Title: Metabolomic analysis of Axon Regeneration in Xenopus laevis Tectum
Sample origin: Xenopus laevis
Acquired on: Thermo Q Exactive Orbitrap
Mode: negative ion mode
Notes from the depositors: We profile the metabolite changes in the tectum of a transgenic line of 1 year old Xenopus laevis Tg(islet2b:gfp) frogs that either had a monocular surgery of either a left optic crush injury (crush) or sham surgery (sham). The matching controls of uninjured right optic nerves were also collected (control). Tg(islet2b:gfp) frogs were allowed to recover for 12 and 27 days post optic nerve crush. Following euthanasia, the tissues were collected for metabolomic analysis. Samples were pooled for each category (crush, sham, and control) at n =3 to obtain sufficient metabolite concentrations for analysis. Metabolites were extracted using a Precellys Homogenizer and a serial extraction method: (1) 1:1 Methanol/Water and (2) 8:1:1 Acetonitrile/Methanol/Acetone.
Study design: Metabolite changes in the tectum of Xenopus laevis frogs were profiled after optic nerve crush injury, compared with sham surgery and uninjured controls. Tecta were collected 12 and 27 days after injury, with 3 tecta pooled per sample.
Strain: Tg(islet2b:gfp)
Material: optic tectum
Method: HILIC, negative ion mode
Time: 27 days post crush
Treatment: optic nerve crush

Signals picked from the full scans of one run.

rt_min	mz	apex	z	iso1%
0.85	255.7708	3.5e4	-	-
0.85	253.7728	3.5e4	-	-
0.85	222.8297	3.1e4	-	-
0.85	191.8546	3.0e4	-	-
0.85	224.8267	3.0e4	-	-
0.85	123.9010	2.8e4	-	-
0.85	178.8149	2.8e4	-	-
0.85	214.8797	2.8e4	-	-
0.85	227.7936	2.8e4	-	-
0.85	142.8957	2.6e4	-	-
0.85	244.8068	2.6e4	-	-
0.85	246.8051	2.5e4	-	-
0.85	185.8651	2.3e4	-	-
0.85	176.8167	2.2e4	-	-
0.85	257.7681	2.0e4	-	-
0.85	235.9261	1.8e4	-	-
0.85	186.0014	1.7e4	-	-
0.85	305.9636	1.6e4	-	-
0.85	236.7588	1.6e4	-	-
0.85	210.8837	1.5e4	-	-
0.85	307.9612	1.4e4	-	-
0.85	126.8800	1.4e4	-	-
0.85	159.8779	1.3e4	-	-
0.85	199.8089	1.2e4	-	-
0.85	197.8011	1.1e4	-	-
0.85	141.8671	1.1e4	-	-
0.85	177.8649	1.1e4	-	-
0.85	216.8767	9.7e3	-	-
0.85	248.8025	9.6e3	-	-
0.85	226.8238	8.4e3	-	-
0.85	179.8396	8.1e3	-	-
0.85	143.8642	7.8e3	-	-
0.85	174.8643	7.5e3	-	-
0.85	125.8981	7.2e3	-	-
0.85	215.8683	7.0e3	-	-
0.85	218.1297	6.5e3	-	-
0.87	134.8650	2.4e5	-	-
0.87	344.9794	1.8e4	-	-
0.87	194.9882	1.7e4	-	-
0.87	144.9909	1.5e4	-	-
0.87	105.9593	1.2e4	-	-
0.87	294.9825	1.1e4	-	-
0.87	180.8758	8.7e3	-	-
0.87	165.9023	7.9e3	-	-
0.87	121.9121	7.7e3	-	-
0.88	197.8024	3.7e4	-	-
0.88	195.8057	3.0e4	-	-
0.90	421.2272	3.3e5	1	23
0.90	325.1847	2.0e5	1	21
0.90	265.1482	1.2e5	1	15
0.90	178.8799	1.2e5	-	-
0.90	311.1690	1.1e5	1	20
0.90	214.1347	1.0e5	1	18
0.90	158.8460	1.0e5	-	-
0.90	339.2002	5.4e4	1	19
0.90	180.8781	5.3e4	-	-
0.90	297.1533	5.2e4	1	21
0.90	172.0835	2.6e4	-	-
0.90	339.2333	2.5e4	1	22
0.90	222.8112	2.3e4	-	-
0.90	264.1357	1.8e4	1	13
0.90	264.0088	1.3e4	-	-
0.90	179.8413	1.2e4	-	-
0.90	187.0414	1.0e4	-	-
0.90	187.1065	9.7e3	-	-
0.92	178.9767	4.6e4	-	-
0.92	173.0846	4.2e4	-	-
0.92	238.8582	2.0e4	-	-
0.92	247.8099	1.7e4	-	-
0.92	183.8478	1.6e4	-	-
0.92	107.9927	1.3e4	-	-
0.92	172.0923	1.2e4	-	-
0.92	240.8553	1.1e4	-	-
0.92	185.8449	9.3e3	-	-
0.92	197.7329	7.9e3	-	-
0.92	172.0818	7.1e3	-	-
0.92	293.1763	6.8e3	-	-
0.95	68.9945	7.5e4	-	-
0.97	333.7998	1.1e4	-	-
0.99	80.9736	1.3e5	-	-
0.99	197.8114	3.4e4	-	-
0.99	162.8426	7.4e3	-	-
1.01	112.9820	1.9e4	-	-
1.02	68.9944	9.2e4	-	-
1.04	82.9707	1.7e5	-	-
1.04	139.0010	9.1e4	-	-
1.04	164.0041	5.9e4	-	-
1.04	180.9725	5.6e4	-	-
1.04	191.0000	5.5e4	-	-
1.04	166.8324	5.2e4	-	-
1.04	128.9586	4.4e4	-	-
1.04	135.9701	4.1e4	-	-
1.04	137.0083	3.3e4	-	-
1.04	190.9280	3.3e4	-	-
1.04	231.9316	3.2e4	-	-
1.04	138.0046	2.1e4	-	-
1.04	423.2231	2.0e4	-	-
1.04	105.9593	1.8e4	-	-
1.04	595.3262	1.8e4	-	-
1.04	162.8355	1.6e4	-	-
1.04	87.0022	1.6e4	-	-
1.04	293.1797	1.3e4	-	-
1.04	170.9436	1.0e4	-	-
1.04	195.7829	8.0e3	-	-
1.04	489.2782	7.8e3	-	-
1.04	159.8593	7.3e3	-	-
1.06	248.9607	6.4e4	-	-
1.06	173.0844	4.4e4	-	-
1.06	438.2437	2.1e4	-	-
1.06	156.0558	1.7e4	-	-
1.06	227.9817	1.4e4	-	-
1.06	316.9482	1.3e4	-	-
1.06	334.0883	1.1e4	-	-
1.06	196.9466	1.0e4	-	-
1.06	207.0119	9.9e3	-	-
1.06	461.1947	9.1e3	-	-
1.06	264.9348	8.8e3	-	-
1.06	149.0099	8.4e3	-	-
1.06	332.9225	7.4e3	-	-
1.11	136.8622	2.8e5	-	-
1.11	255.8224	2.8e5	-	-
1.11	226.9784	2.7e5	-	-
1.11	257.8195	2.7e5	-	-
1.11	148.0066	2.1e5	-	-
1.11	68.9945	1.5e5	-	-
1.11	214.1347	1.4e5	1	13
1.11	186.1032	1.3e5	1	10
1.11	139.0010	1.3e5	-	-
1.11	200.1189	1.0e5	-	-
1.11	197.8035	9.3e4	-	-
1.11	328.1283	8.9e4	1	15
1.11	259.8165	8.0e4	-	-
1.11	594.3229	7.0e4	-	-
1.11	300.0970	6.8e4	-	-
1.11	224.8034	6.7e4	-	-
1.11	173.0845	5.9e4	-	-
1.11	498.2803	5.7e4	-	-
1.11	314.1127	5.4e4	1	13
1.11	161.8417	4.8e4	-	-
1.11	157.8716	4.5e4	-	-
1.11	332.0911	4.4e4	-	-
1.11	287.0788	4.0e4	-	-
1.11	243.7554	3.9e4	-	-
1.11	138.8592	3.8e4	-	-
1.11	157.8703	3.7e4	-	-
1.11	128.9586	2.9e4	-	-
1.11	332.1233	2.6e4	-	-
1.11	179.8414	2.3e4	-	-
1.11	391.1895	2.2e4	-	-
1.11	126.9040	2.1e4	-	-
1.11	253.8270	1.9e4	-	-
1.11	260.1407	1.9e4	-	-
1.11	256.8221	1.6e4	-	-
1.11	470.2489	1.4e4	-	-
1.11	165.8358	1.4e4	-	-
1.11	342.1199	1.4e4	-	-
1.11	159.8445	1.4e4	-	-
1.11	121.0033	1.1e4	-	-
1.11	485.2680	1.0e4	-	-
1.11	228.7986	9.3e3	-	-
1.11	185.0273	8.6e3	-	-
1.11	219.0905	7.8e3	-	-
1.11	459.1975	7.5e3	-	-
1.11	513.2992	7.5e3	-	-
1.11	299.8664	7.3e3	-	-
1.11	247.8099	7.2e3	-	-
1.11	126.9349	6.5e3	-	-
1.13	134.8650	2.8e5	-	-
1.13	82.9707	2.1e5	-	-
1.13	209.8335	1.9e5	-	-
1.13	203.7987	1.3e5	-	-
1.13	212.9789	1.1e5	-	-
1.13	197.8026	1.0e5	-	-
1.13	191.0001	9.8e4	-	-
1.13	82.9529	8.3e4	-	-
1.13	136.8610	8.1e4	-	-
1.13	218.8170	8.1e4	-	-
1.13	220.8141	7.4e4	-	-
1.13	107.9928	7.3e4	-	-
1.13	135.9701	7.2e4	-	-
1.13	275.8245	5.9e4	-	-
1.13	273.8275	5.5e4	-	-
1.13	241.7579	5.3e4	-	-
1.13	203.8441	3.9e4	-	-
1.13	197.8012	3.8e4	-	-
1.13	239.7603	3.7e4	-	-
1.13	177.8442	3.4e4	-	-
1.13	105.9593	3.3e4	-	-
1.13	169.8329	3.2e4	-	-
1.13	84.9500	3.0e4	-	-
1.13	163.8463	2.9e4	-	-
1.13	167.8360	2.8e4	-	-
1.13	386.0752	2.7e4	1	31
1.13	298.9433	2.5e4	-	-
1.13	309.1017	2.5e4	-	-
1.13	102.9557	2.5e4	-	-
1.13	381.1607	2.4e4	-	-
1.13	287.7470	2.3e4	-	-
1.13	118.0036	2.2e4	-	-
1.13	190.0038	2.1e4	-	-
1.13	289.7439	2.0e4	-	-
1.13	161.8491	1.9e4	-	-
1.13	246.1250	1.9e4	-	-
1.13	277.8215	1.9e4	-	-
1.13	258.8192	1.8e4	-	-
1.13	182.9964	1.7e4	-	-
1.13	197.7330	1.6e4	-	-
1.13	197.7979	1.6e4	-	-
1.13	178.8148	1.6e4	-	-
1.13	144.9909	1.6e4	-	-
1.13	208.8368	1.5e4	-	-
1.13	211.8306	1.5e4	-	-
1.13	157.8623	1.5e4	-	-
1.13	335.7969	1.5e4	-	-
1.13	250.1120	1.3e4	-	-
1.13	221.9028	1.3e4	-	-
1.13	333.7999	1.3e4	-	-
1.13	307.9611	1.2e4	-	-
1.13	245.7525	1.1e4	-	-
1.13	231.0710	1.1e4	-	-
1.13	236.0960	1.1e4	-	-
1.13	150.0024	1.0e4	-	-
1.13	305.9636	1.0e4	-	-
1.13	117.0196	9.9e3	-	-
1.13	117.0183	9.5e3	-	-
1.13	258.9849	9.1e3	-	-
1.13	171.8314	9.1e3	-	-
1.13	267.9532	8.9e3	-	-
1.13	125.8720	8.2e3	-	-
1.13	87.7241	7.7e3	-	-
1.13	423.2326	7.7e3	-	-
1.13	336.0783	7.7e3	-	-
1.13	208.9342	7.7e3	-	-
1.13	418.0815	7.6e3	-	-
1.13	71.5204	7.4e3	-	-
1.13	211.0181	7.3e3	-	-
1.13	160.0067	7.1e3	-	-
1.13	87.7201	7.1e3	-	-
1.13	181.8385	6.8e3	-	-
1.13	148.9517	6.7e3	-	-
1.13	133.9908	6.5e3	-	-
1.15	166.8326	5.7e4	-	-
1.15	244.9855	4.3e4	-	-
1.15	168.9887	2.0e4	-	-
1.15	222.0803	7.5e3	-	-
1.16	155.8734	1.9e5	-	-
1.16	139.0011	1.4e5	-	-
1.16	115.0026	8.3e4	-	-
1.16	226.8013	3.0e4	-	-
1.16	174.0942	2.8e4	-	-
1.16	256.0498	2.6e4	-	-
1.16	206.1127	1.7e4	-	-
1.16	201.1223	1.7e4	-	-
1.16	185.8652	1.5e4	-	-
1.16	261.8135	1.3e4	-	-
1.16	110.9746	1.3e4	-	-
1.16	301.1004	1.2e4	-	-
1.16	197.7782	1.2e4	-	-
1.16	321.1033	1.1e4	-	-
1.16	197.8826	9.8e3	-	-
1.16	197.7341	9.4e3	-	-
1.16	195.7382	9.1e3	-	-
1.16	275.8456	8.7e3	-	-
1.23	189.8575	2.2e5	-	-
1.23	191.8545	3.4e4	-	-
1.23	82.9706	1.4e4	-	-
1.25	158.9902	1.1e5	-	-
1.27	186.0015	5.3e4	-	-
1.27	212.8843	5.0e4	-	-
1.27	185.8651	3.7e4	-	-
1.27	172.8672	1.0e4	-	-
1.32	222.8296	1.1e5	-	-
1.32	80.9736	7.6e4	-	-
1.32	186.8971	5.8e4	-	-
1.32	137.0082	4.6e4	-	-
1.32	185.8651	4.1e4	-	-
1.32	128.9585	3.4e4	-	-
1.32	82.9706	2.5e4	-	-
1.32	135.0037	1.7e4	-	-
1.32	159.8685	1.6e4	-	-
1.32	312.7314	1.4e4	-	-
1.32	316.9482	1.3e4	-	-
1.32	310.7336	9.8e3	-	-
1.32	314.7293	8.5e3	-	-
1.32	258.9161	8.1e3	-	-
1.32	102.9557	7.6e3	-	-
1.36	221.8004	3.3e5	-	-
1.36	227.7937	4.2e4	-	-
1.36	138.8592	4.1e4	-	-
1.36	246.8051	3.0e4	-	-
1.36	257.7681	8.1e3	-	-
1.36	229.7909	7.3e3	-	-
1.37	244.8069	2.9e4	-	-
1.37	230.7662	2.4e4	-	-
1.37	232.7638	2.0e4	-	-
1.37	234.7615	1.7e4	-	-
1.37	255.7707	1.4e4	-	-
1.37	144.8927	7.4e3	-	-
1.39	421.2273	2.6e5	1	22
1.39	249.8490	2.4e5	-	-
1.39	191.8547	2.4e5	-	-
1.39	239.9037	2.2e5	-	-
1.39	186.8972	2.1e5	-	-
1.39	107.9928	1.9e5	-	-
1.39	186.0015	1.8e5	-	-
1.39	190.9281	1.7e5	-	-
1.39	136.8611	1.7e5	-	-
1.39	139.0011	1.6e5	-	-
1.39	224.9087	1.5e5	-	-
1.39	196.8110	1.5e5	-	-
1.39	251.8461	1.5e5	-	-
1.39	245.8950	1.5e5	-	-
1.39	164.8355	1.4e5	-	-
1.39	185.8652	1.3e5	-	-
1.39	159.8687	1.2e5	-	-
1.39	129.9749	1.2e5	-	-
1.39	292.8967	1.1e5	-	-
1.39	207.9184	1.1e5	-	-
1.39	138.8593	1.1e5	-	-
1.39	265.8776	9.5e4	-	-
1.39	178.8799	9.2e4	-	-
1.39	159.8780	8.7e4	-	-
1.39	197.8895	8.0e4	-	-
1.39	213.9164	7.8e4	-	-
1.39	242.8995	7.7e4	-	-
1.39	141.8672	7.6e4	-	-
1.39	226.9784	7.6e4	-	-
1.39	123.9011	7.1e4	-	-
1.39	195.9056	7.1e4	-	-
1.39	168.8864	7.0e4	-	-
1.39	188.8943	6.2e4	-	-
1.39	180.9726	6.1e4	-	-
1.39	161.8751	5.8e4	-	-
1.39	248.9608	5.8e4	-	-
1.39	226.8015	5.1e4	-	-
1.39	203.8442	4.6e4	-	-
1.39	143.8642	4.2e4	-	-
1.39	235.9261	4.0e4	-	-
1.39	142.8958	4.0e4	-	-
1.39	180.8991	3.9e4	-	-
1.39	146.9378	3.9e4	-	-
1.39	122.8931	3.9e4	-	-
1.39	161.8492	3.4e4	-	-
1.39	199.8866	3.3e4	-	-
1.39	242.8961	3.3e4	-	-
1.39	210.8838	3.3e4	-	-
1.39	159.8861	3.3e4	-	-
1.39	178.8150	3.3e4	-	-
1.39	498.2805	3.3e4	1	26
1.39	215.8769	3.2e4	-	-
1.39	265.1483	3.2e4	-	-
1.39	276.8681	3.0e4	-	-
1.39	305.9636	3.0e4	-	-
1.39	238.8583	2.9e4	-	-
1.39	163.8464	2.9e4	-	-
1.39	311.1691	2.9e4	-	-
1.39	116.9275	2.7e4	-	-
1.39	119.9460	2.6e4	-	-
1.39	267.8746	2.6e4	-	-
1.39	595.3263	2.6e4	-	-
1.39	125.8993	2.4e4	-	-
1.39	484.2647	2.4e4	-	-
1.39	112.9872	2.4e4	-	-
1.39	247.8926	2.3e4	-	-
1.39	215.8684	2.3e4	-	-
1.39	170.8702	2.3e4	-	-
1.39	253.8432	2.3e4	-	-
1.39	336.0783	2.1e4	-	-
1.39	210.8672	1.9e4	-	-
1.39	176.8168	1.9e4	-	-
1.39	237.8864	1.8e4	-	-
1.39	438.2438	1.8e4	-	-
1.39	184.9019	1.6e4	-	-
1.39	240.8554	1.6e4	-	-
1.39	161.8417	1.6e4	-	-
1.39	149.9120	1.6e4	-	-
1.39	172.8673	1.5e4	-	-
1.39	228.7987	1.5e4	-	-
1.39	218.8811	1.5e4	-	-
1.39	166.8325	1.5e4	-	-
1.39	125.8981	1.5e4	-	-
1.39	182.8963	1.4e4	-	-
1.39	275.9064	1.4e4	-	-
1.39	346.1873	1.4e4	-	-
1.39	182.9881	1.4e4	-	-
1.39	189.9311	1.3e4	-	-
1.39	124.8901	1.3e4	-	-
1.39	247.8537	1.3e4	-	-
1.39	161.8844	1.3e4	-	-
1.39	118.0135	1.2e4	-	-
1.39	789.4828	1.2e4	-	-
1.39	197.7996	1.2e4	-	-
1.39	172.1006	1.2e4	-	-
1.39	112.9717	1.1e4	-	-
1.39	113.0168	1.0e4	-	-
1.39	144.8940	9.5e3	-	-
1.39	121.9121	9.4e3	-	-
1.39	152.9247	9.3e3	-	-
1.39	247.8098	9.3e3	-	-
1.39	309.9587	9.0e3	-	-
